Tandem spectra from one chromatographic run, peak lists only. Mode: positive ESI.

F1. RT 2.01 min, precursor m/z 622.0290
- 195.0761,5%
- 214.0258,5%
- 214.1289,6%
- 244.9299,9%
- 254.1228,6%
- 274.0968,5%
- 329.9627,8%
- 336.0761,5%
- 338.1152,6%
- 346.1580,6%
- 353.9553,5%
- 388.9069,5%
- 393.9648,6%
- 397.7020,6%
- 475.9986,11%
- 495.9124,6%
- 517.5823,5%
- 540.0153,8%
- 540.0502,7%
- 558.0023,6%
- 573.8802,5%
- 622.0275,100%

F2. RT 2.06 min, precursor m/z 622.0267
- 198.0829,4%
- 210.9194,4%
- 246.9259,4%
- 249.9062,5%
- 265.9808,4%
- 269.0613,5%
- 290.9261,5%
- 296.9984,8%
- 321.1330,100%
- 322.1355,18%
- 329.9722,4%
- 337.1053,7%
- 354.9607,4%
- 369.0559,5%
- 393.9744,5%
- 477.9863,10%
- 540.0186,13%
- 545.9562,4%
- 546.0190,4%
- 558.0162,5%
- 590.0547,4%
- 622.0242,76%

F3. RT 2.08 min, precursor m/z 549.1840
- 95.0080,2%
- 115.9584,6%
- 133.0911,3%
- 133.9698,5%
- 169.1314,3%
- 170.9646,3%
- 307.9620,2%
- 321.1356,4%
- 340.9683,2%
- 381.7823,3%
- 391.0232,3%
- 392.9131,3%
- 398.4201,3%
- 453.9466,3%
- 490.5517,3%
- 513.2158,4%
- 515.2137,4%
- 526.9895,5%
- 538.5032,3%
- 545.8041,3%
- 547.0334,3%
- 549.1854,100%

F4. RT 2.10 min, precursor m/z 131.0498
- 80.9911,7%
- 86.0948,8%
- 87.0425,7%
- 103.0536,27%
- 103.9541,8%
- 104.0607,8%
- 110.0127,11%
- 119.0057,8%
- 131.0519,100%

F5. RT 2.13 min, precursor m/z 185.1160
- 81.0698,7%
- 84.0890,4%
- 107.0518,5%
- 117.9801,5%
- 123.0859,5%
- 127.0934,6%
- 131.0542,7%
- 136.9319,6%
- 143.9595,6%
- 143.9914,5%
- 160.9691,14%
- 161.1050,5%
- 161.9377,5%
- 161.9663,7%
- 162.0068,7%
- 163.1165,22%
- 169.1272,8%
- 170.9947,7%
- 179.0040,8%
- 181.1250,20%
- 181.9305,5%
- 185.1148,100%

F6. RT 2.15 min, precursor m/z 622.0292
- 89.0595,10%
- 123.0135,5%
- 133.0849,13%
- 149.0172,5%
- 243.9419,5%
- 245.9407,8%
- 250.8900,5%
- 265.0068,6%
- 288.9339,9%
- 309.9440,5%
- 349.1960,5%
- 363.9577,5%
- 437.2418,6%
- 517.9504,5%
- 520.0575,5%
- 540.0059,12%
- 565.2906,5%
- 596.0721,5%
- 611.2737,5%
- 611.8765,8%
- 619.8638,6%
- 622.0319,100%

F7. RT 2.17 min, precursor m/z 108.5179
- 87.0050,100%
- 95.0118,39%
- 95.9953,38%
- 96.0080,100%
- 105.0166,56%

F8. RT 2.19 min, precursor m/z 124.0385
- 98.9012,8%
- 116.9641,8%
- 124.0394,100%

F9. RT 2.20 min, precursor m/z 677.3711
- 89.0604,19%
- 117.0574,8%
- 133.0894,28%
- 155.0690,6%
- 177.1127,14%
- 237.1331,6%
- 315.1740,6%
- 349.1814,10%
- 351.7145,6%
- 419.2245,11%
- 437.2357,7%
- 481.2690,7%
- 507.2738,9%
- 515.3277,6%
- 666.3809,22%
- 667.3753,14%
- 674.2989,7%
- 674.3594,44%
- 674.8625,16%
- 674.8870,14%
- 675.3657,22%
- 677.3703,100%

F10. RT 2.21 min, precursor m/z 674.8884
- 89.0598,95%
- 90.0625,30%
- 133.0892,85%
- 174.0226,27%
- 221.1351,37%
- 271.9949,34%
- 305.1599,46%
- 327.2095,34%
- 331.1718,34%
- 393.2124,93%
- 400.2878,33%
- 405.0732,36%
- 437.2392,30%
- 474.1547,27%
- 506.9288,31%
- 525.2798,46%
- 569.3145,34%
- 569.3396,36%
- 612.5519,27%
- 655.8832,32%
- 666.3727,66%
- 674.8804,100%

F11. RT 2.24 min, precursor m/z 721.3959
- 87.0477,8%
- 89.0587,4%
- 90.0600,3%
- 133.0882,15%
- 177.1181,8%
- 178.1147,4%
- 217.1062,4%
- 327.2014,5%
- 349.1796,3%
- 415.2573,6%
- 419.2269,3%
- 481.2591,7%
- 525.2833,5%
- 677.3936,3%
- 681.1564,3%
- 710.4019,16%
- 710.9034,13%
- 711.4051,9%
- 718.3797,17%
- 718.8992,39%
- 719.4210,21%
- 721.3945,100%

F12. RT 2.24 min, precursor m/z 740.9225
- 89.0603,47%
- 133.0855,87%
- 135.0976,25%
- 137.0630,19%
- 177.1147,30%
- 233.0714,23%
- 243.1220,15%
- 293.0030,15%
- 437.2442,24%
- 481.2576,28%
- 525.2822,23%
- 594.1876,15%
- 613.3494,17%
- 699.4063,15%
- 718.8738,16%
- 730.9551,26%
- 732.4062,35%
- 732.9246,28%
- 733.4039,16%
- 738.4521,17%
- 738.9556,36%
- 740.9279,100%

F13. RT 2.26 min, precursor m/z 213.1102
- 102.9651,13%
- 127.9690,5%
- 150.9409,8%
- 162.0118,26%
- 165.9990,6%
- 172.9586,7%
- 186.9124,9%
- 190.9641,12%
- 204.1112,14%
- 210.0382,8%
- 213.1118,100%

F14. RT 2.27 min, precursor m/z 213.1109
- 80.8704,9%
- 99.9880,10%
- 109.0678,6%
- 126.9626,10%
- 131.9243,8%
- 143.9958,14%
- 148.0471,9%
- 149.9432,10%
- 149.9957,10%
- 150.9458,8%
- 152.9339,7%
- 153.0520,9%
- 165.0129,10%
- 172.9550,11%
- 180.0291,8%
- 188.9537,8%
- 195.1226,8%
- 196.1276,8%
- 201.0439,8%
- 207.0664,11%
- 208.1776,8%
- 213.1104,100%

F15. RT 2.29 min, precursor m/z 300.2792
- 137.0579,5%
- 140.1439,22%
- 149.0147,5%
- 189.0631,6%
- 195.1371,6%
- 198.1820,5%
- 219.9548,5%
- 228.0907,5%
- 246.0427,6%
- 253.1471,7%
- 263.7303,12%
- 264.2482,8%
- 272.0294,5%
- 275.9863,5%
- 275.9971,7%
- 277.1090,5%
- 279.0356,6%
- 280.8576,5%
- 281.1870,8%
- 285.1806,5%
- 298.7738,6%
- 300.2802,100%

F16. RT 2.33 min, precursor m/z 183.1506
- 97.9708,8%
- 102.0827,5%
- 109.0686,3%
- 113.9622,8%
- 115.0447,5%
- 116.9682,3%
- 127.0088,4%
- 131.9697,5%
- 137.0603,4%
- 141.9589,6%
- 150.9562,4%
- 156.1385,98%
- 158.1358,4%
- 158.9088,4%
- 158.9784,4%
- 159.9682,15%
- 161.0997,5%
- 164.9793,3%
- 177.9784,4%
- 179.1083,4%
- 180.9809,5%
- 183.1519,100%

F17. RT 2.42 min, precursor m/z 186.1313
- 83.0228,8%
- 101.0467,5%
- 107.0511,11%
- 122.0720,7%
- 123.1142,11%
- 127.0693,5%
- 127.9694,7%
- 128.9526,6%
- 131.0054,10%
- 145.1080,11%
- 146.9592,5%
- 161.9751,8%
- 163.1163,100%
- 164.0595,9%
- 166.9493,9%
- 167.0296,8%
- 175.0702,9%
- 179.9771,7%
- 181.0119,7%
- 181.1222,11%
- 183.0183,5%
- 186.1321,59%

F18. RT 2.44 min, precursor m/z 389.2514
- 130.8907,5%
- 133.1081,9%
- 139.0554,11%
- 149.0219,11%
- 158.8819,9%
- 211.0589,7%
- 213.1151,9%
- 245.0594,7%
- 248.9366,7%
- 313.2186,7%
- 315.2343,5%
- 316.9972,5%
- 333.1035,9%
- 361.1540,5%
- 389.2516,100%

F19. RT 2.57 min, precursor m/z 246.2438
- 146.9775,7%
- 163.0060,22%
- 182.9618,10%
- 183.0167,12%
- 183.9748,14%
- 185.1022,6%
- 228.2201,8%
- 236.0809,11%
- 237.9882,5%
- 246.2462,100%

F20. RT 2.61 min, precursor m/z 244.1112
- 116.0455,5%
- 141.0866,9%
- 142.0682,11%
- 143.9723,11%
- 152.0097,14%
- 171.0981,11%
- 172.0887,14%
- 173.0216,12%
- 176.9846,10%
- 197.1115,9%
- 198.1008,100%
- 199.1058,15%
- 226.1797,16%
- 226.9216,14%
- 227.1905,9%
- 239.0560,11%
- 244.1106,61%

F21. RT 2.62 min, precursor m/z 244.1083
- 85.0515,8%
- 123.0714,9%
- 143.0044,8%
- 156.0822,13%
- 157.0773,12%
- 166.0244,12%
- 180.1020,12%
- 182.0776,8%
- 198.0685,11%
- 198.1053,100%
- 198.1778,12%
- 199.1043,22%
- 221.0265,13%
- 225.1825,8%
- 226.1765,5%
- 239.0604,10%
- 244.1091,29%

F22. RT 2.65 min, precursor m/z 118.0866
- 98.5162,12%
- 118.0877,100%

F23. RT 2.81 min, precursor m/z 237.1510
- 81.0732,10%
- 101.0263,9%
- 111.0819,6%
- 131.9599,7%
- 135.0809,57%
- 145.0465,9%
- 146.0539,7%
- 158.9939,10%
- 165.0489,10%
- 165.0883,6%
- 177.1258,7%
- 181.0860,100%
- 182.2206,7%
- 183.0889,6%
- 191.1568,11%
- 196.9738,12%
- 197.9241,10%
- 198.8907,8%
- 203.9418,8%
- 213.9731,10%
- 231.0910,6%
- 233.0307,10%

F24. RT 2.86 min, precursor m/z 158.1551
- 99.0775,6%
- 106.9941,9%
- 114.9640,10%
- 117.9360,9%
- 130.0626,6%
- 132.0389,6%
- 133.9805,10%
- 141.9599,8%
- 158.1555,100%

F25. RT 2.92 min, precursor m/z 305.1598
- 128.9950,6%
- 129.0194,100%
- 139.0043,27%
- 157.0136,56%
- 165.1148,10%
- 175.0270,27%
- 185.0566,9%
- 185.0828,46%
- 190.0746,6%
- 203.0882,11%
- 213.0576,6%
- 213.0766,20%
- 231.0916,9%
- 232.0898,5%
- 247.1350,6%
- 248.9580,6%
- 249.1119,5%
- 256.0001,6%
- 260.1556,6%
- 262.1543,11%
- 280.9424,6%
- 288.8884,6%

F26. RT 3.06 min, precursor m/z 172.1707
- 88.0737,7%
- 100.0761,5%
- 122.0205,3%
- 125.9893,4%
- 130.1554,3%
- 131.9313,4%
- 132.0018,5%
- 132.0408,4%
- 137.9821,3%
- 142.9894,4%
- 149.9411,11%
- 150.0168,8%
- 151.9427,5%
- 152.9952,3%
- 153.1300,5%
- 167.9539,3%
- 172.1710,100%

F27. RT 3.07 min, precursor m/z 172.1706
- 88.0132,5%
- 90.9040,4%
- 102.0875,6%
- 111.1183,7%
- 113.1312,3%
- 130.9727,4%
- 131.9316,5%
- 132.0052,7%
- 143.0391,5%
- 148.0189,5%
- 149.9407,3%
- 150.0148,20%
- 153.1302,3%
- 167.9575,5%
- 169.1658,8%
- 172.1689,100%

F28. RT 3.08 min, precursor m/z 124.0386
- 80.0520,100%
- 112.0180,75%

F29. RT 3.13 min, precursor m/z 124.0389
- 123.0269,17%
- 123.0551,77%
- 123.9658,9%
- 124.0407,100%
- 124.0613,13%
- 124.0861,15%
- 124.1153,5%

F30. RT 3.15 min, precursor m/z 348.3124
- 98.9865,3%
- 113.0465,3%
- 132.1038,3%
- 166.1074,8%
- 177.1259,4%
- 190.9629,4%
- 208.9925,3%
- 225.1051,3%
- 235.9274,4%
- 240.2689,3%
- 252.9517,4%
- 256.2636,15%
- 257.2685,5%
- 267.9421,4%
- 268.2749,4%
- 272.9906,2%
- 300.2969,7%
- 301.2933,5%
- 302.2253,3%
- 322.9100,4%
- 324.1345,3%
- 348.3105,100%

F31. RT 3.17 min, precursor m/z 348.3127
- 104.0710,6%
- 113.0594,6%
- 151.9811,5%
- 165.1219,5%
- 166.1093,5%
- 188.9480,4%
- 193.9960,7%
- 252.9675,4%
- 256.2355,4%
- 256.2619,16%
- 257.2725,5%
- 264.8921,5%
- 274.9755,6%
- 281.1445,6%
- 287.0038,7%
- 298.9534,4%
- 305.0554,5%
- 305.0821,8%
- 310.1590,9%
- 323.0116,6%
- 329.2035,6%
- 348.3127,100%

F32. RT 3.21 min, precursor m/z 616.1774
- 117.0891,3%
- 138.0579,3%
- 224.9492,4%
- 297.0792,2%
- 303.1494,3%
- 369.2131,3%
- 372.7259,3%
- 472.8887,3%
- 498.1512,12%
- 498.8140,2%
- 503.1382,2%
- 525.3041,2%
- 531.4935,2%
- 550.2463,3%
- 555.1774,4%
- 557.1092,3%
- 557.1628,32%
- 558.1639,13%
- 559.1791,4%
- 587.5297,2%
- 614.1935,2%
- 616.1769,100%

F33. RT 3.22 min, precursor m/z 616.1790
- 86.0944,3%
- 323.2564,3%
- 367.7878,4%
- 368.9529,3%
- 432.5184,3%
- 437.2085,4%
- 483.1341,5%
- 484.1562,3%
- 491.9897,4%
- 497.1436,9%
- 498.1497,29%
- 499.1552,13%
- 515.8544,3%
- 536.5048,3%
- 557.0240,4%
- 557.1646,40%
- 557.9626,4%
- 558.1660,15%
- 582.5417,3%
- 599.4299,3%
- 614.1764,8%
- 616.1785,100%

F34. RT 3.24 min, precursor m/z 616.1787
- 243.0696,4%
- 265.0654,4%
- 278.8951,5%
- 319.1922,4%
- 435.3917,4%
- 483.1187,4%
- 484.1199,4%
- 487.5642,5%
- 495.2258,4%
- 497.1386,6%
- 498.1468,18%
- 499.1538,4%
- 504.8818,4%
- 522.2816,4%
- 555.1683,6%
- 556.1770,5%
- 557.1611,31%
- 558.1702,21%
- 569.9856,4%
- 591.4748,5%
- 614.1844,11%
- 616.1794,100%

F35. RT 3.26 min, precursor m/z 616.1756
- 130.9980,8%
- 200.1241,7%
- 220.1005,8%
- 234.9370,8%
- 287.9487,8%
- 338.1468,9%
- 348.9857,8%
- 398.9577,12%
- 402.9534,8%
- 450.3570,7%
- 483.1100,8%
- 489.8175,7%
- 496.1505,8%
- 498.1521,55%
- 499.1512,14%
- 504.0386,10%
- 549.3459,7%
- 553.7379,7%
- 557.1661,73%
- 558.1639,13%
- 614.1866,14%
- 616.1780,100%

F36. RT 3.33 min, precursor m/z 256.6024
- 113.0257,12%
- 119.0861,29%
- 133.0657,11%
- 134.0729,15%
- 134.9957,12%
- 135.0808,100%
- 156.0471,26%
- 157.9794,18%
- 168.0325,13%
- 178.0590,38%
- 178.0944,13%
- 189.0246,14%
- 208.0354,14%
- 227.0160,15%
- 227.0762,13%
- 235.0708,15%
- 243.0309,12%
- 244.0166,17%
- 244.0767,23%
- 245.0929,25%
- 249.0786,12%
- 255.0890,11%

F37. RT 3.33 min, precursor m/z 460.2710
- 81.0311,3%
- 107.0837,4%
- 111.0305,3%
- 117.0680,3%
- 119.0865,100%
- 120.0888,8%
- 129.0586,6%
- 135.0809,38%
- 136.0804,9%
- 139.0690,3%
- 147.0683,6%
- 236.0893,3%
- 263.1208,3%
- 271.1781,3%
- 281.1379,13%
- 282.1384,3%
- 305.1138,2%
- 415.1566,7%
- 415.2104,59%
- 416.2224,18%
- 434.1872,3%
- 460.2696,38%

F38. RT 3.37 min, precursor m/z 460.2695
- 91.0532,6%
- 97.0246,7%
- 119.0854,74%
- 120.0908,19%
- 129.0542,10%
- 135.0837,43%
- 164.9323,8%
- 173.0982,10%
- 202.9207,6%
- 206.9200,6%
- 281.1341,17%
- 284.8656,8%
- 295.1145,7%
- 296.1169,7%
- 304.1307,6%
- 327.2238,7%
- 341.2350,7%
- 366.1263,6%
- 415.2134,100%
- 416.2158,22%
- 447.4568,8%
- 460.2719,53%

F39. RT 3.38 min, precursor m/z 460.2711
- 82.0735,8%
- 83.0463,7%
- 91.0534,9%
- 119.0866,63%
- 120.0894,7%
- 135.0844,27%
- 147.0662,9%
- 152.9673,7%
- 281.1401,21%
- 311.0613,8%
- 315.0088,10%
- 319.8105,11%
- 320.0750,11%
- 321.0761,7%
- 352.0590,7%
- 373.9967,10%
- 396.0594,7%
- 398.8974,7%
- 415.2083,100%
- 416.2098,12%
- 443.9117,8%
- 460.2758,42%

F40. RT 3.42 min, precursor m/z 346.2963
- 77.0046,10%
- 87.0456,49%
- 102.0583,11%
- 178.0474,20%
- 186.8741,10%
- 234.0526,11%
- 236.0902,9%
- 252.8067,9%
- 255.0631,10%
- 279.1235,9%
- 282.1577,9%
- 289.1445,10%
- 297.0092,12%
- 299.2735,10%
- 305.0756,11%
- 318.2112,12%
- 324.2234,10%
- 327.2726,11%
- 328.1617,13%
- 338.6667,14%
- 340.0026,11%
- 346.2931,100%

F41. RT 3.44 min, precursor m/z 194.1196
- 133.9265,8%
- 135.0459,7%
- 149.0655,7%
- 161.0627,8%
- 167.0243,7%
- 167.0754,11%
- 172.0452,8%
- 180.9836,8%
- 190.9878,8%
- 191.0194,4%
- 192.0919,6%
- 194.1169,100%

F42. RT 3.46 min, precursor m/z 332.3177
- 88.0750,8%
- 102.0610,11%
- 103.0590,9%
- 143.0742,17%
- 148.0821,11%
- 149.0609,20%
- 149.0900,14%
- 150.0584,15%
- 203.9914,8%
- 209.9289,11%
- 247.0495,10%
- 252.8477,9%
- 265.0445,7%
- 285.9626,9%
- 294.9299,19%
- 304.9598,7%
- 309.0778,15%
- 310.8659,8%
- 316.0265,9%
- 330.0452,7%
- 330.2833,8%
- 332.3199,100%

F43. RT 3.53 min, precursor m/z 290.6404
- 91.0573,100%
- 131.0007,80%
- 141.0052,91%
- 171.0805,63%
- 171.1108,66%
- 172.0127,69%
- 173.0262,80%
- 184.0770,89%
- 189.1660,77%
- 197.1976,46%
- 199.0387,46%
- 205.9327,43%
- 212.8759,31%
- 221.1298,86%
- 224.9415,63%
- 228.9875,49%
- 232.9105,63%
- 242.9420,66%
- 249.1069,34%
- 268.0961,69%
- 278.0557,66%
- 282.1367,63%

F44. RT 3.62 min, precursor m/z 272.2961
- 125.9632,5%
- 138.9682,3%
- 176.9294,5%
- 176.9540,5%
- 206.9371,4%
- 207.0177,4%
- 215.9869,4%
- 228.0542,3%
- 228.9363,4%
- 252.2234,6%
- 272.2987,100%

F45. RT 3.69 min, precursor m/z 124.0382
- 99.9469,5%
- 113.9621,11%
- 115.9663,5%
- 124.0387,100%

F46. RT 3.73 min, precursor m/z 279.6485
- 124.9980,16%
- 133.0667,8%
- 135.0911,15%
- 136.9309,16%
- 137.0582,10%
- 140.1146,9%
- 145.0674,9%
- 149.0163,11%
- 163.0102,11%
- 166.8682,8%
- 184.0744,44%
- 185.0770,17%
- 191.0777,8%
- 192.9837,10%
- 204.1860,10%
- 210.9658,8%
- 224.1047,9%
- 240.1012,100%
- 241.1018,16%
- 252.1422,9%
- 264.9802,8%
- 273.0060,8%

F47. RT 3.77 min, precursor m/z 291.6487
- 104.0965,59%
- 119.0828,43%
- 124.9963,84%
- 160.0603,54%
- 181.0250,61%
- 184.0748,52%
- 200.1149,57%
- 211.0074,52%
- 213.9952,89%
- 214.0345,46%
- 226.9464,46%
- 236.9756,54%
- 240.1008,71%
- 241.1083,46%
- 252.9787,45%
- 253.1023,55%
- 256.0929,50%
- 258.0386,59%
- 258.1518,45%
- 263.1577,48%
- 266.9250,100%
- 273.0139,59%

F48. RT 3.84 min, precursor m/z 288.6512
- 86.0979,23%
- 104.1092,23%
- 154.9442,15%
- 169.0167,20%
- 184.0728,100%
- 188.9976,18%
- 205.0468,13%
- 225.0658,21%
- 229.9891,15%
- 240.1016,58%
- 241.9571,13%
- 249.0666,16%
- 252.9486,13%
- 254.9577,14%
- 256.0159,26%
- 258.1112,18%
- 259.1202,26%
- 270.0184,25%
- 274.0134,28%
- 279.1399,20%
- 282.0153,22%
- 287.1350,14%

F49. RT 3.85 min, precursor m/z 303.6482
- 104.1071,73%
- 118.9226,18%
- 121.1038,13%
- 130.9993,16%
- 136.9393,21%
- 162.9455,14%
- 169.0464,10%
- 171.0127,16%
- 172.9515,13%
- 180.9591,21%
- 184.0732,100%
- 198.9693,40%
- 210.9635,10%
- 216.9780,31%
- 217.9858,10%
- 218.9444,11%
- 224.0973,11%
- 240.1015,47%
- 241.0970,11%
- 254.9915,13%
- 256.2626,10%
- 265.1047,11%

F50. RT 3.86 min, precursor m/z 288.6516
- 86.0949,23%
- 104.1090,40%
- 116.9819,16%
- 125.0011,42%
- 136.9310,31%
- 143.0018,15%
- 157.0198,15%
- 158.0419,22%
- 165.0273,20%
- 181.0269,19%
- 184.0731,100%
- 190.9988,18%
- 198.9764,18%
- 199.9385,20%
- 214.0491,22%
- 214.9435,32%
- 216.9932,19%
- 240.0982,77%
- 256.0002,26%
- 258.0072,20%
- 284.0318,17%
- 287.1417,23%

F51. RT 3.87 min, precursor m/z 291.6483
- 104.1077,74%
- 125.0043,21%
- 136.9337,34%
- 154.9424,21%
- 161.1375,14%
- 162.9478,33%
- 169.0064,14%
- 180.9583,43%
- 184.0779,100%
- 184.9587,14%
- 192.9573,18%
- 210.9626,18%
- 216.9780,34%
- 228.9805,34%
- 232.9821,15%
- 234.0247,22%
- 240.1001,54%
- 243.9191,16%
- 244.0308,20%
- 258.1083,14%
- 276.9801,16%
- 283.1548,18%

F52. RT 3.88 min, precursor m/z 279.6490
- 81.0697,25%
- 86.0947,34%
- 104.1061,50%
- 114.0921,16%
- 125.0032,21%
- 131.0003,41%
- 133.0631,29%
- 136.9303,36%
- 149.0136,33%
- 151.1509,16%
- 154.9449,22%
- 165.1638,16%
- 167.0459,32%
- 180.9573,51%
- 184.0719,100%
- 186.0831,19%
- 192.9557,18%
- 198.9678,23%
- 216.1348,20%
- 216.9811,16%
- 228.9738,21%
- 240.0995,47%

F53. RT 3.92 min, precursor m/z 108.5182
- 78.0015,53%
- 86.0068,27%
- 86.9867,40%
- 87.0036,37%
- 95.0121,47%
- 96.0089,100%
- 105.0166,50%

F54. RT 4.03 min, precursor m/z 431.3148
- 96.0884,8%
- 147.1236,8%
- 148.1221,10%
- 149.0968,9%
- 157.1013,8%
- 163.1096,12%
- 175.1492,10%
- 178.1283,8%
- 196.1430,8%
- 197.1351,8%
- 201.1217,8%
- 240.0971,8%
- 256.9771,8%
- 284.0279,9%
- 294.2774,14%
- 297.2276,8%
- 335.2535,8%
- 378.7676,12%
- 395.2915,19%
- 396.3089,15%
- 413.3081,13%
- 431.3174,100%

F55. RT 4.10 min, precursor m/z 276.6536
- 104.1100,20%
- 104.1297,41%
- 107.0683,26%
- 129.1302,24%
- 135.9230,19%
- 154.9396,65%
- 159.1190,25%
- 174.0352,37%
- 180.9464,28%
- 184.0735,100%
- 188.9258,23%
- 198.9689,39%
- 203.9691,20%
- 215.9759,35%
- 226.0868,24%
- 228.9775,29%
- 231.9635,24%
- 239.2338,25%
- 256.0131,18%
- 267.8472,22%
- 275.1187,19%

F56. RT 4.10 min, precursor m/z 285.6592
- 95.0874,20%
- 99.0477,16%
- 104.0922,21%
- 104.1089,22%
- 126.0056,16%
- 154.9455,27%
- 157.0457,18%
- 167.0412,16%
- 184.0736,100%
- 191.0033,19%
- 198.9656,27%
- 228.9625,17%
- 228.9885,16%
- 230.8612,16%
- 240.0976,39%
- 267.7518,18%
- 267.8438,22%
- 268.1496,20%
- 276.8810,16%
- 277.1529,49%
- 279.3140,23%
- 282.2292,18%

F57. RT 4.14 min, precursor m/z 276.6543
- 83.0869,30%
- 86.1039,39%
- 112.9900,55%
- 130.9945,69%
- 136.9317,31%
- 139.0309,31%
- 162.9536,42%
- 169.0480,36%
- 172.9510,26%
- 180.9563,26%
- 184.0735,100%
- 188.9282,47%
- 197.9785,32%
- 201.9354,22%
- 232.1497,36%
- 240.0084,23%
- 240.0956,43%
- 256.0033,23%
- 258.0405,26%
- 259.0170,27%
- 269.0107,27%
- 273.0178,29%

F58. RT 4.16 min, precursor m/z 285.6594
- 112.9827,23%
- 131.0016,18%
- 136.9324,46%
- 157.1259,18%
- 158.0432,30%
- 167.0482,18%
- 172.9419,18%
- 178.0545,21%
- 184.0754,77%
- 198.9705,21%
- 210.9310,28%
- 226.0193,27%
- 248.2440,21%
- 251.0250,18%
- 259.1208,20%
- 267.8288,21%
- 269.2157,19%
- 273.0091,18%
- 276.8352,34%
- 277.1559,100%
- 281.3240,28%
- 281.8564,21%

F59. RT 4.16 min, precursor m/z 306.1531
- 86.0969,68%
- 136.9271,44%
- 158.0423,52%
- 181.0134,60%
- 184.0735,100%
- 190.9668,48%
- 191.0014,62%
- 195.0343,54%
- 196.9796,46%
- 228.9897,66%
- 229.0833,60%
- 238.1372,58%
- 239.2351,54%
- 240.0962,98%
- 255.0046,78%
- 256.2655,48%
- 260.9470,60%
- 273.9580,56%
- 281.2474,46%
- 286.1616,66%
- 295.1454,92%
- 297.0555,60%

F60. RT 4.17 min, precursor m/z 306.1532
- 86.1034,60%
- 89.0567,27%
- 158.0389,25%
- 169.0540,46%
- 184.0755,79%
- 185.1327,25%
- 208.9469,29%
- 209.0767,33%
- 214.9892,21%
- 229.1535,21%
- 231.9789,33%
- 240.1003,40%
- 243.9521,33%
- 247.1099,41%
- 258.0230,22%
- 262.1386,30%
- 268.1472,25%
- 269.9653,23%
- 276.7870,51%
- 277.1543,100%
- 284.9784,25%
- 297.1473,23%

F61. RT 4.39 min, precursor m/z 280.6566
- 109.1066,39%
- 112.9936,100%
- 128.9887,34%
- 154.9461,42%
- 157.1252,36%
- 165.1036,48%
- 166.9862,39%
- 176.0523,36%
- 180.9594,40%
- 184.0717,33%
- 198.9683,52%
- 204.9166,34%
- 208.8524,36%
- 228.9793,39%
- 236.8793,36%
- 240.0195,42%
- 247.9155,43%
- 254.9937,72%
- 256.9595,70%
- 259.1653,36%
- 270.1047,54%
- 272.1551,37%

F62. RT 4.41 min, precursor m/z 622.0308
- 184.0727,6%
- 219.0725,6%
- 227.0363,6%
- 247.9375,13%
- 331.3304,7%
- 339.2196,6%
- 352.3004,6%
- 355.0307,6%
- 361.7546,6%
- 366.2021,8%
- 386.8151,7%
- 394.9735,12%
- 412.1116,7%
- 417.7708,7%
- 504.3480,7%
- 513.8461,11%
- 515.0187,6%
- 524.9839,6%
- 539.0601,8%
- 562.0464,7%
- 619.3646,12%
- 622.0284,100%

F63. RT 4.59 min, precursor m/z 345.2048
- 77.0110,13%
- 170.9432,7%
- 210.9667,9%
- 244.8797,8%
- 254.9279,7%
- 283.2676,8%
- 286.9403,8%
- 287.0269,7%
- 289.0945,9%
- 293.9452,5%
- 300.8808,6%
- 305.0136,6%
- 305.9183,11%
- 307.1777,7%
- 310.8931,9%
- 317.8662,6%
- 327.3380,5%
- 330.2731,8%
- 345.2072,100%

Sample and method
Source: Mus musculus
Mass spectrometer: Bruker impact HD (Q-TOF)
Time: embryonic day 17.5
Material: serum
Study: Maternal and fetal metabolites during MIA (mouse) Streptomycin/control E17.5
